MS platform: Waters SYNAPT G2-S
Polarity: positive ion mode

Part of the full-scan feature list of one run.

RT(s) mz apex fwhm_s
7 337.2339 6.6e2 10
9 689.5284 9.3e2 11
9 522.5947 7.8e2 8
9 412.3988 7.4e2 7
10 733.5360 8.1e2 10
10 304.2994 7.0e2 10
13 295.1887 1.9e3 8
13 591.3823 6.3e2 7
14 305.1074 7.0e2 5
15 218.9370 1.1e3 11
15 679.4515 7.3e2 9
15 251.1801 7.1e2 9
15 282.9036 7.0e2 9
15 120.0559 6.8e2 9
15 105.9537 6.4e2 10
16 102.1278 9.8e2 9
16 731.5763 7.4e2 8
16 228.9379 6.2e2 10
17 146.9980 7.0e2 9
18 170.9271 1.3e3 8
19 399.1205 2.9e3 5
20 383.0540 1.6e4 6
20 307.0951 4.8e3 8
22 383.7847 2.2e4 12
22 384.8815 6.5e3 7
22 131.0013 3.3e3 15
22 405.7411 3.1e3 9
22 239.2354 1.8e3 10
23 383.0244 1.9e7 9
23 405.0049 2.8e6 10
23 260.9762 1.6e6 7
23 257.1275 6.6e5 7
23 134.0725 5.6e5 7
23 245.9527 2.1e5 7
23 135.0794 1.9e5 7
23 383.2986 1.8e5 5
23 418.9836 1.6e5 8
23 307.0675 1.6e5 7
23 135.0440 1.1e5 7
23 383.8039 1.0e5 6
